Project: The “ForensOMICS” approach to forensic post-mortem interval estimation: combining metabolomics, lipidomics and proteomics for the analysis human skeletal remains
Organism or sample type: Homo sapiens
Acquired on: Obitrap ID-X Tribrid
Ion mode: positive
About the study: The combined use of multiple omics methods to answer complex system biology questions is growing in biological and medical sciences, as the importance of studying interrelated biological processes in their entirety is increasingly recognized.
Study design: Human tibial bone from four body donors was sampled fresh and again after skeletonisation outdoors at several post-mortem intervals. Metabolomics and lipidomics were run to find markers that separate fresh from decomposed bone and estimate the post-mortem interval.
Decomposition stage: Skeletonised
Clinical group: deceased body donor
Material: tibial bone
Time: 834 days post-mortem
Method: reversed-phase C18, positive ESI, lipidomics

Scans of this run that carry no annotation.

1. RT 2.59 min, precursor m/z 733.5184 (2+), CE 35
133.086 ... 72
173.459 ... 100
177.112 ... 30
221.138 ... 14
324.684 ... 13
672.798 ... 14
689.491 ... 17
735.476 ... 41
1180.812 ... 13
1343.027 ... 14

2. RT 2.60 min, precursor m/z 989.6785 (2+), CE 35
173.455 ... 52
173.464 ... 100
177.112 ... 45
450.471 ... 27
570.176 ... 24
605.273 ... 24
772.575 ... 25
892.089 ... 25
1338.922 ... 31
1500.347 ... 29

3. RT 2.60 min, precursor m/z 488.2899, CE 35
89.060 ... 45
94.928 ... 33
121.065 ... 47
133.086 ... 71
165.091 ... 48
196.145 ... 31
233.190 ... 40
277.216 ... 56
359.207 ... 96
471.332 ... 100

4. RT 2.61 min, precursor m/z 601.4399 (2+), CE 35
133.086 ... 100
134.089 ... 18
173.463 ... 63
177.112 ... 75
199.125 ... 17
221.138 ... 22
313.309 ... 12
593.429 ... 12
965.715 ... 13
1009.744 ... 15

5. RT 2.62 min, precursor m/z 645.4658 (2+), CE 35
117.091 ... 16
133.086 ... 100
173.458 ... 99
173.467 ... 30
177.112 ... 54
221.138 ... 40
243.152 ... 17
313.310 ... 16
637.452 ... 16
1008.736 ... 17

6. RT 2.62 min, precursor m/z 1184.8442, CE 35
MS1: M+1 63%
133.086 ... 100
177.112 ... 68
243.055 ... 53
368.780 ... 53
395.158 ... 54
513.008 ... 49
567.435 ... 62
692.900 ... 53
974.044 ... 53
982.287 ... 57

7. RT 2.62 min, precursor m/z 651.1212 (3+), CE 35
173.463 ... 100
177.112 ... 97
199.125 ... 31
221.138 ... 41
308.295 ... 26
336.290 ... 67
492.381 ... 35
606.460 ... 22
1137.712 ... 21
1256.892 ... 21

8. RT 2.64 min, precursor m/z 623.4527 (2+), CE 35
117.091 ... 14
133.086 ... 100
173.462 ... 95
175.096 ... 8
177.112 ... 39
221.138 ... 12
283.176 ... 7
313.309 ... 10
615.443 ... 9
1008.738 ... 10

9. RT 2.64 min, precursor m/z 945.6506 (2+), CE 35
173.458 ... 100
173.469 ... 22
177.112 ... 25
228.465 ... 9
295.609 ... 9
476.482 ... 9
669.007 ... 9
947.162 ... 10
961.191 ... 10
1096.281 ... 10

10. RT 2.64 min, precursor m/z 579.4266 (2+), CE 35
133.086 ... 100
173.462 ... 82
177.112 ... 56
199.125 ... 13
221.138 ... 42
243.152 ... 16
265.164 ... 16
313.311 ... 20
357.338 ... 18
876.659 ... 16

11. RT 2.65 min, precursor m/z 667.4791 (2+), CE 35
133.086 ... 75
134.089 ... 20
173.454 ... 38
173.464 ... 100
177.112 ... 32
199.125 ... 20
221.139 ... 14
669.420 ... 18
914.116 ... 14
1129.954 ... 16

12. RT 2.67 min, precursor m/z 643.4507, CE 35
89.060 ... 100
118.161 ... 39
126.075 ... 33
133.086 ... 77
177.112 ... 50
279.118 ... 35
376.299 ... 37
424.270 ... 35
440.293 ... 37
537.136 ... 36

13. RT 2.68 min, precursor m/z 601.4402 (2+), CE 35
133.086 ... 100
173.455 ... 47
173.465 ... 86
177.112 ... 58
199.125 ... 20
221.138 ... 21
313.311 ... 24
314.313 ... 18
593.428 ... 31
965.715 ... 20

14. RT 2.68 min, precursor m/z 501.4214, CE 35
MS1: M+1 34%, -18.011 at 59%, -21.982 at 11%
79.054 ... 1
105.070 ... 8
397.358 ... 3
501.421 ... 100

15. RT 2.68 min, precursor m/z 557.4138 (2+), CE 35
117.091 ... 13
133.086 ... 80
134.090 ... 11
173.462 ... 100
177.112 ... 36
178.115 ... 9
199.125 ... 11
221.138 ... 22
428.765 ... 10
877.659 ... 11

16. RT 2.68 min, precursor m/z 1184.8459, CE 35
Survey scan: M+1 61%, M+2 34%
133.086 ... 100
177.112 ... 33
286.062 ... 36
358.342 ... 43
614.970 ... 43
631.787 ... 39
836.289 ... 38
837.644 ... 42
1117.400 ... 50
1123.775 ... 48

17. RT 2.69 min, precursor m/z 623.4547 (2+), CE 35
117.091 ... 15
133.086 ... 100
173.459 ... 76
177.112 ... 44
199.125 ... 9
221.138 ... 31
313.309 ... 10
357.336 ... 12
578.437 ... 10
784.492 ... 10

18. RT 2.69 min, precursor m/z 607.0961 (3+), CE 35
147.349 ... 17
147.359 ... 45
147.369 ... 16
173.463 ... 88
177.112 ... 100
221.138 ... 47
243.151 ... 26
265.164 ... 31
385.369 ... 22
1168.848 ... 32

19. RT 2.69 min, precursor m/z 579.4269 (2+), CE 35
133.086 ... 100
173.463 ... 97
177.112 ... 50
199.125 ... 21
221.139 ... 26
309.190 ... 16
313.310 ... 21
784.490 ... 15
828.512 ... 14
920.680 ... 14

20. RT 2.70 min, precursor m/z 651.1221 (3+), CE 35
173.463 ... 100
177.112 ... 14
289.970 ... 8
336.289 ... 15
337.236 ... 35
571.138 ... 8
606.461 ... 9
1343.596 ... 8
1379.134 ... 10
1394.053 ... 9

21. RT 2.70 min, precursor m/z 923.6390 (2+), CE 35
173.461 ... 100
177.112 ... 7
262.242 ... 5
345.846 ... 5
593.752 ... 6
1057.086 ... 6
1166.301 ... 5
1175.364 ... 5
1522.064 ... 7
1596.584 ... 7

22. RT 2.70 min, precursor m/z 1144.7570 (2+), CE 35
173.443 ... 9
173.453 ... 37
173.465 ... 100
173.476 ... 14
278.069 ... 9
397.595 ... 9
437.367 ... 8
1067.197 ... 9
1463.304 ... 10
1500.531 ... 10

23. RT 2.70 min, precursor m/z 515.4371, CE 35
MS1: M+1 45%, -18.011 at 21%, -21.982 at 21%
105.070 ... 5
214.147 ... 1
411.374 ... 2
515.436 ... 100

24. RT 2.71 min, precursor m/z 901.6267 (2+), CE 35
173.455 ... 64
173.465 ... 100
177.112 ... 64
221.139 ... 28
309.190 ... 16
893.610 ... 35
894.114 ... 28
899.541 ... 12
966.949 ... 12
1434.001 ... 12

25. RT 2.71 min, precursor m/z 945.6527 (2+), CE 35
173.458 ... 100
173.467 ... 38
177.112 ... 41
333.618 ... 21
621.184 ... 20
641.641 ... 22
847.051 ... 23
1487.930 ... 21
1620.835 ... 22
1787.071 ... 20

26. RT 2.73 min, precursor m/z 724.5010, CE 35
87.045 ... 31
89.060 ... 62
251.166 ... 100
356.927 ... 33
447.314 ... 48
594.847 ... 30
642.986 ... 29
657.440 ... 34
675.451 ... 94
724.490 ... 33

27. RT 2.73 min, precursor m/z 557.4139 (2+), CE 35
133.086 ... 100
173.456 ... 37
173.466 ... 28
177.112 ... 53
199.125 ... 30
221.139 ... 31
229.652 ... 14
591.357 ... 13
679.409 ... 14
696.439 ... 16

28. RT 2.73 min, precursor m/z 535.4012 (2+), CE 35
117.091 ... 16
133.086 ... 100
173.457 ... 28
173.467 ... 11
177.112 ... 49
199.125 ... 14
221.138 ... 28
406.249 ... 19
635.389 ... 10
652.412 ... 13

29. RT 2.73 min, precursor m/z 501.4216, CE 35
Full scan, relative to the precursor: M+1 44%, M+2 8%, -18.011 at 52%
105.070 ... 7
384.364 ... 1
397.358 ... 3
501.421 ... 100

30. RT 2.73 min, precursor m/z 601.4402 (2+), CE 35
133.086 ... 68
134.089 ... 11
173.455 ... 62
173.465 ... 100
177.112 ... 12
221.640 ... 12
309.191 ... 14
313.309 ... 14
996.435 ... 12
1190.632 ... 11

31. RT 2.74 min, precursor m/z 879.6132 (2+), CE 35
147.357 ... 55
173.456 ... 56
173.466 ... 52
177.112 ... 100
221.139 ... 70
341.342 ... 39
385.369 ... 39
871.592 ... 40
872.097 ... 40
1225.755 ... 31

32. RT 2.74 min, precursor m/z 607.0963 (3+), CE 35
155.099 ... 17
173.458 ... 100
177.112 ... 56
199.125 ... 29
221.138 ... 40
353.217 ... 13
387.438 ... 12
397.245 ... 14
1019.574 ... 12
1209.185 ... 15

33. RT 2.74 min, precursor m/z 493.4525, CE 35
71.085 ... 2
76.028 ... 2
89.060 ... 4
105.070 ... 3
124.099 ... 2
138.048 ... 2
234.890 ... 2
423.374 ... 2
480.823 ... 2
493.452 ... 100

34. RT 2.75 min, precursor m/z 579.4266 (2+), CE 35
117.091 ... 13
133.086 ... 100
173.464 ... 48
177.112 ... 51
221.139 ... 20
309.191 ... 13
313.310 ... 22
458.789 ... 13
535.422 ... 16
570.913 ... 17

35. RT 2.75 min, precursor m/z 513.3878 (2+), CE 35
133.086 ... 100
173.461 ... 19
177.112 ... 59
199.125 ... 14
221.139 ... 35
327.202 ... 14
328.206 ... 18
384.237 ... 29
496.395 ... 12
547.335 ... 15

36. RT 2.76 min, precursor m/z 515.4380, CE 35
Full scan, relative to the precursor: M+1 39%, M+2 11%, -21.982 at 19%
105.070 ... 5
133.086 ... 1
411.374 ... 2
515.436 ... 100

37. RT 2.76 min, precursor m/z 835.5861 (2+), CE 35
173.461 ... 100
177.112 ... 11
252.166 ... 6
447.100 ... 6
485.767 ... 6
929.240 ... 6
961.721 ... 7
1076.755 ... 6
1127.105 ... 6
1460.961 ... 6

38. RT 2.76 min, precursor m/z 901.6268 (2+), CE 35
147.340 ... 13
147.349 ... 22
147.359 ... 47
147.368 ... 20
147.378 ... 14
173.462 ... 100
177.112 ... 26
648.003 ... 13
893.616 ... 16
894.108 ... 15

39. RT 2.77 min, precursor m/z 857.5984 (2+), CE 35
173.456 ... 82
173.465 ... 100
177.112 ... 58
199.126 ... 14
221.138 ... 18
595.732 ... 14
850.086 ... 26
1358.582 ... 13
1455.579 ... 16
1597.106 ... 14

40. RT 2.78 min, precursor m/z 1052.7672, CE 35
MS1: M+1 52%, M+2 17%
133.086 ... 100
137.880 ... 15
151.171 ... 20
177.112 ... 39
219.275 ... 17
322.680 ... 21
329.186 ... 21
432.011 ... 23
712.219 ... 26
1036.739 ... 48

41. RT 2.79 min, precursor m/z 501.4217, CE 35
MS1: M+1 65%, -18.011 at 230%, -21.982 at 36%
90.869 ... 2
105.070 ... 8
212.105 ... 2
229.105 ... 2
259.201 ... 2
339.074 ... 2
427.803 ... 3
433.505 ... 3
467.945 ... 3
501.420 ... 100

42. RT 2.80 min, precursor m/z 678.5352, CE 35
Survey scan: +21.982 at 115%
86.970 ... 99
169.134 ... 100
178.125 ... 91
351.177 ... 94
410.936 ... 95
542.827 ... 87
617.583 ... 93

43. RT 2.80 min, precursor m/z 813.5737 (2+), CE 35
173.457 ... 100
173.466 ... 64
177.112 ... 95
221.138 ... 53
341.342 ... 32
385.369 ... 25
805.058 ... 29
805.562 ... 42
813.571 ... 61
1345.955 ... 26

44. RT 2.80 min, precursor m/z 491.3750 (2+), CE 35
102.067 ... 11
133.086 ... 100
173.459 ... 18
177.112 ... 53
199.125 ... 15
221.138 ... 24
362.223 ... 26
503.308 ... 14
547.332 ... 14
635.385 ... 14

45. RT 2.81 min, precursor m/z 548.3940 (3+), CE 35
173.455 ... 19
173.464 ... 52
177.112 ... 100
199.125 ... 35
221.138 ... 41
243.151 ... 16
531.488 ... 19
591.362 ... 15
635.384 ... 13
696.437 ... 13

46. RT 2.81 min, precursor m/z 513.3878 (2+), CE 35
133.086 ... 100
144.044 ... 17
173.461 ... 44
177.112 ... 51
199.125 ... 12
221.138 ... 26
384.236 ... 18
496.392 ... 13
547.333 ... 18
591.361 ... 12

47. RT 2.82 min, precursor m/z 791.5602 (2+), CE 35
133.086 ... 100
173.458 ... 35
177.112 ... 48
221.138 ... 32
309.191 ... 10
341.342 ... 19
353.217 ... 12
783.547 ... 15
791.569 ... 31
1212.875 ... 10

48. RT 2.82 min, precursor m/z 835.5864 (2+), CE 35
173.460 ... 100
177.112 ... 22
219.123 ... 7
221.138 ... 6
309.190 ... 7
353.218 ... 7
827.576 ... 8
828.076 ... 9
859.872 ... 6
1389.969 ... 7

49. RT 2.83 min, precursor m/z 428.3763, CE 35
95.086 ... 5
103.039 ... 5
106.964 ... 5
134.938 ... 4
206.037 ... 5
311.294 ... 6
324.326 ... 18
325.330 ... 100
351.954 ... 5
428.372 ... 10

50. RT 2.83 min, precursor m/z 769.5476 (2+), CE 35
133.086 ... 100
173.462 ... 18
177.112 ... 48
221.138 ... 30
309.191 ... 11
341.342 ... 19
385.368 ... 15
761.535 ... 15
769.546 ... 25
1168.849 ... 12

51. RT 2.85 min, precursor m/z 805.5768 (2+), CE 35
147.350 ... 19
147.360 ... 44
147.370 ... 21
147.381 ... 18
173.461 ... 100
177.112 ... 22
761.579 ... 25
805.572 ... 21
1565.088 ... 23
1566.086 ... 60

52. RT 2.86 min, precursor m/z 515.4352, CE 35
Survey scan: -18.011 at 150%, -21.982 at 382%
89.059 ... 8
105.070 ... 8
133.086 ... 4
137.088 ... 3
144.044 ... 4
248.113 ... 4
264.252 ... 4
451.404 ... 5
453.271 ... 3
515.434 ... 100

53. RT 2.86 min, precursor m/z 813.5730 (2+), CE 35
173.456 ... 100
173.466 ... 97
177.112 ... 60
199.125 ... 21
221.138 ... 46
265.164 ... 18
385.368 ... 15
805.559 ... 31
813.571 ... 44
1224.749 ... 19

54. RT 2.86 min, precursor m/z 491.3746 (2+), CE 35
133.086 ... 100
173.455 ... 17
173.465 ... 33
177.112 ... 60
199.125 ... 17
221.138 ... 28
362.222 ... 23
503.305 ... 16
547.331 ... 14
635.387 ... 14

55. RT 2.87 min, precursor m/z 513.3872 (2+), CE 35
133.086 ... 100
144.044 ... 72
173.458 ... 97
177.112 ... 38
221.138 ... 18
327.201 ... 39
328.205 ... 31
377.484 ... 15
384.739 ... 16
496.395 ... 29

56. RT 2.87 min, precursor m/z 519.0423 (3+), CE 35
133.086 ... 100
173.455 ... 21
173.464 ... 63
177.112 ... 41
199.125 ... 10
221.139 ... 16
265.164 ... 12
341.342 ... 12
680.920 ... 11
1129.898 ... 12

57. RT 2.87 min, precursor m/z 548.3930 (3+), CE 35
147.352 ... 27
147.362 ... 44
173.459 ... 100
177.112 ... 26
221.138 ... 28
223.928 ... 17
233.404 ... 17
242.185 ... 15
656.668 ... 17
1386.839 ... 17

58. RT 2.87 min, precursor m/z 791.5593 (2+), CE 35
133.086 ... 45
138.517 ... 9
173.457 ... 100
173.466 ... 44
177.112 ... 31
209.876 ... 10
292.953 ... 12
387.363 ... 12
1207.815 ... 13
1223.927 ... 12

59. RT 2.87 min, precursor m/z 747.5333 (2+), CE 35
133.086 ... 100
173.454 ... 24
173.464 ... 68
177.112 ... 43
221.138 ... 14
341.342 ... 10
385.369 ... 9
739.521 ... 13
1256.904 ... 9
1470.600 ... 10

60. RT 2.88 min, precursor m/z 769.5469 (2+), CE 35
133.086 ... 100
173.455 ... 29
173.465 ... 51
177.112 ... 45
199.125 ... 12
221.138 ... 15
341.341 ... 11
385.370 ... 10
761.536 ... 12
769.547 ... 16

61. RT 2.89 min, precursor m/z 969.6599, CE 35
173.879 ... 8
192.014 ... 8
225.198 ... 10
229.830 ... 9
362.008 ... 9
375.313 ... 10
385.172 ... 10
411.670 ... 9
885.262 ... 10
969.669 ... 100

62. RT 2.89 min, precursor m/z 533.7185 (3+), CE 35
133.086 ... 54
173.460 ... 100
177.112 ... 26
199.125 ... 8
221.138 ... 14
336.290 ... 14
408.363 ... 7
535.420 ... 8
840.513 ... 8
933.869 ... 8

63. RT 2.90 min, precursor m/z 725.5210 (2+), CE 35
133.086 ... 100
173.459 ... 55
177.112 ... 50
199.125 ... 18
221.138 ... 23
341.341 ... 17
717.005 ... 12
717.508 ... 11
725.520 ... 18
960.592 ... 17

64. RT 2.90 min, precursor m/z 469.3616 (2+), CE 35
133.086 ... 100
173.464 ... 52
177.112 ... 41
221.138 ... 27
283.174 ... 23
284.178 ... 27
340.210 ... 38
340.711 ... 16
441.326 ... 15
503.307 ... 17

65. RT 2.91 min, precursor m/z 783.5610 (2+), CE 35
133.086 ... 32
173.458 ... 100
173.467 ... 36
177.112 ... 18
430.976 ... 13
618.465 ... 15
783.557 ... 47
1488.502 ... 15
1521.059 ... 45
1522.055 ... 36

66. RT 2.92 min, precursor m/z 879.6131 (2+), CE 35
173.461 ... 32
200.706 ... 3
239.270 ... 4
349.606 ... 3
459.048 ... 4
507.250 ... 3
824.726 ... 3
881.615 ... 100
1127.810 ... 4
1141.110 ... 4

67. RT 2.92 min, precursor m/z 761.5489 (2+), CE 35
133.086 ... 82
147.357 ... 46
147.367 ... 32
173.455 ... 29
173.465 ... 77
177.112 ... 34
548.339 ... 22
761.557 ... 44
1477.034 ... 56
1478.034 ... 100

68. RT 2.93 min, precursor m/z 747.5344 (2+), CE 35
131.070 ... 8
133.086 ... 100
134.089 ... 6
173.456 ... 26
173.466 ... 18
177.112 ... 33
221.138 ... 19
341.342 ... 8
739.526 ... 8
747.537 ... 11

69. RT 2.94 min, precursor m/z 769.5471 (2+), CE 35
133.086 ... 100
173.455 ... 12
173.465 ... 16
177.112 ... 42
221.138 ... 23
309.191 ... 10
341.342 ... 16
385.369 ... 12
761.534 ... 15
769.546 ... 29

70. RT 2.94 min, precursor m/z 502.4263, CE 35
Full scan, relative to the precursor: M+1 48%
89.060 ... 55
100.139 ... 38
105.059 ... 38
200.129 ... 37
502.422 ... 100

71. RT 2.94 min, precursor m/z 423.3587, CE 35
70.065 ... 100
100.052 ... 3
100.948 ... 4
182.084 ... 7
195.092 ... 3
308.295 ... 21
336.290 ... 14
377.296 ... 49
378.331 ... 7
405.291 ... 24

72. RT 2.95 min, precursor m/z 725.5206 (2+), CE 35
133.086 ... 100
173.456 ... 54
173.465 ... 65
177.112 ... 44
199.125 ... 17
221.138 ... 28
341.342 ... 13
717.513 ... 17
725.523 ... 15
1213.874 ... 15

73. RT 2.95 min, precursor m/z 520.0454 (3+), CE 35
133.086 ... 78
173.463 ... 100
177.112 ... 22
221.138 ... 24
243.153 ... 12
392.905 ... 12
479.350 ... 24
501.479 ... 25
503.307 ... 40
1082.327 ... 13

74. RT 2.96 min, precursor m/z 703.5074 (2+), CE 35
133.086 ... 86
173.457 ... 100
173.467 ... 20
177.112 ... 34
221.138 ... 15
325.616 ... 13
385.370 ... 14
897.189 ... 15
1091.231 ... 15
1095.308 ... 15

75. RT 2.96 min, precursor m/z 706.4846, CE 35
89.060 ... 100
134.090 ... 25
134.979 ... 25
341.320 ... 24
409.276 ... 24
420.358 ... 27
462.931 ... 26

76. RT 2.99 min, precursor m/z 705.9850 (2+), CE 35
133.085 ... 6
171.149 ... 9
173.454 ... 17
173.463 ... 100
197.600 ... 7
456.112 ... 7
605.120 ... 8
633.618 ... 7
707.491 ... 80
1099.655 ... 9

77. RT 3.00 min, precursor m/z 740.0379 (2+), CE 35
133.086 ... 26
173.464 ... 100
283.429 ... 17
389.700 ... 17
428.584 ... 17
740.040 ... 23
1093.973 ... 21
1362.948 ... 18
1433.009 ... 46
1434.006 ... 62

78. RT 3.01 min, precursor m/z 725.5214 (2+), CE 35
133.086 ... 100
173.461 ... 40
177.112 ... 53
199.126 ... 11
221.138 ... 31
265.164 ... 12
341.342 ... 18
717.008 ... 12
717.507 ... 16
725.520 ... 18

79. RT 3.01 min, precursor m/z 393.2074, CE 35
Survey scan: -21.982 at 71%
70.065 ... 19
116.053 ... 47
160.118 ... 11
172.115 ... 100
177.848 ... 11
204.087 ... 24
224.070 ... 13
273.933 ... 12
381.998 ... 12
393.212 ... 52

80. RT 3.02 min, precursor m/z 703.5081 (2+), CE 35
133.086 ... 100
147.360 ... 10
173.462 ... 80
177.112 ... 43
221.139 ... 23
341.341 ... 17
694.993 ... 9
703.505 ... 10
946.502 ... 8
1169.850 ... 9

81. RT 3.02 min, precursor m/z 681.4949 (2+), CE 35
133.086 ... 100
173.463 ... 40
177.112 ... 37
199.125 ... 12
221.138 ... 10
309.191 ... 7
341.342 ... 9
353.218 ... 9
673.480 ... 6
681.495 ... 8

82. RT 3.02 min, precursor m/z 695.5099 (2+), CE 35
133.086 ... 49
133.257 ... 10
173.457 ... 73
173.466 ... 34
177.112 ... 22
265.165 ... 14
385.368 ... 10
575.509 ... 12
1344.952 ... 71
1345.955 ... 100

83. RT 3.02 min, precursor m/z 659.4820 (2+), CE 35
117.091 ... 19
133.086 ... 100
134.089 ... 12
173.461 ... 59
177.112 ... 60
199.126 ... 18
221.138 ... 26
265.164 ... 12
829.520 ... 11
1081.794 ... 19

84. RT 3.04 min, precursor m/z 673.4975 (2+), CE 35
133.086 ... 90
173.459 ... 100
173.468 ... 23
177.112 ... 30
460.284 ... 17
656.465 ... 19
963.579 ... 16
1159.934 ... 15
1300.927 ... 97
1301.930 ... 94

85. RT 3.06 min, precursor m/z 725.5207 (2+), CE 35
133.086 ... 88
173.454 ... 38
173.464 ... 100
177.112 ... 59
221.138 ... 28
341.341 ... 18
717.513 ... 23
1081.778 ... 13
1158.984 ... 14
1357.214 ... 13

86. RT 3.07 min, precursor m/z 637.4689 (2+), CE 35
117.091 ... 15
133.086 ... 100
173.463 ... 45
177.112 ... 52
199.125 ... 21
221.138 ... 46
385.369 ... 16
628.955 ... 14
629.457 ... 22
740.463 ... 15

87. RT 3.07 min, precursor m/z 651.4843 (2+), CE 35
133.086 ... 38
173.458 ... 100
173.467 ... 26
177.112 ... 14
365.446 ... 12
800.690 ... 13
1239.869 ... 14
1240.891 ... 14
1256.897 ... 32
1257.906 ... 48

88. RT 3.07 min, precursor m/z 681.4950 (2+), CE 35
133.086 ... 100
173.457 ... 87
173.467 ... 40
177.112 ... 59
221.138 ... 24
261.041 ... 17
373.548 ... 19
664.726 ... 19
1050.372 ... 19
1141.690 ... 20

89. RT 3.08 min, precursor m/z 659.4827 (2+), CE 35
117.091 ... 23
133.086 ... 100
155.099 ... 8
173.461 ... 38
177.112 ... 38
221.138 ... 31
229.651 ... 9
309.190 ... 8
341.342 ... 10
353.218 ... 9

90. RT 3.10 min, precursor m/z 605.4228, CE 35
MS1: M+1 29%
124.935 ... 3
149.981 ... 3
243.768 ... 3
292.982 ... 2
413.946 ... 3
549.573 ... 3
605.424 ... 100

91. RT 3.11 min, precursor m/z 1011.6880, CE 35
133.085 ... 70
162.040 ... 68
196.793 ... 67
269.031 ... 91
313.171 ... 79
364.286 ... 79
393.049 ... 83
575.184 ... 100
588.543 ... 97
616.547 ... 81

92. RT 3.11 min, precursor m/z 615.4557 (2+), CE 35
117.091 ... 8
131.070 ... 7
133.086 ... 100
173.456 ... 25
173.466 ... 28
177.112 ... 31
199.941 ... 6
221.138 ... 16
472.290 ... 7
615.450 ... 10

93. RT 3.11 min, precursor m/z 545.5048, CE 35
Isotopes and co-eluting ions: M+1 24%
144.081 ... 1
349.287 ... 1
527.494 ... 8
545.505 ... 100

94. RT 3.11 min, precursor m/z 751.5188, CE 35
105.054 ... 2
127.162 ... 2
156.150 ... 2
228.998 ... 2
471.548 ... 3
531.896 ... 3
659.155 ... 4
686.805 ... 3
751.518 ... 100

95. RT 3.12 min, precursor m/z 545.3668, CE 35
205.968 ... 6
349.286 ... 9
432.200 ... 6
527.493 ... 100
545.365 ... 44

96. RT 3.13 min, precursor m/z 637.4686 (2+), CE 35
117.091 ... 14
133.086 ... 100
173.458 ... 36
177.112 ... 48
199.125 ... 25
221.138 ... 44
265.165 ... 13
309.191 ... 11
385.369 ... 10
628.952 ... 10

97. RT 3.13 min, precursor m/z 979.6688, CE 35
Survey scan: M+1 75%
157.076 ... 17
174.938 ... 15
191.042 ... 16
203.107 ... 16
220.973 ... 16
259.169 ... 100
260.173 ... 25
485.038 ... 18
726.617 ... 19
979.671 ... 58

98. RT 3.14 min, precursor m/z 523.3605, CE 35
70.065 ... 23
137.862 ... 10
146.061 ... 9
184.908 ... 9
362.305 ... 15
414.726 ... 10
457.548 ... 10
462.383 ... 10
471.070 ... 10
523.361 ... 100

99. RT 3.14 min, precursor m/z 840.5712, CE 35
227.201 ... 21
372.077 ... 15
394.732 ... 15
539.627 ... 18
550.826 ... 18
643.127 ... 17
710.053 ... 15
778.582 ... 15
828.736 ... 15
840.562 ... 100

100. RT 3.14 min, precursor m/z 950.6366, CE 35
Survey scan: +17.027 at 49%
188.083 ... 4
203.106 ... 14
219.175 ... 4
259.169 ... 100
267.122 ... 3
271.219 ... 2
323.186 ... 3
600.196 ... 2
747.412 ... 2
872.407 ... 2
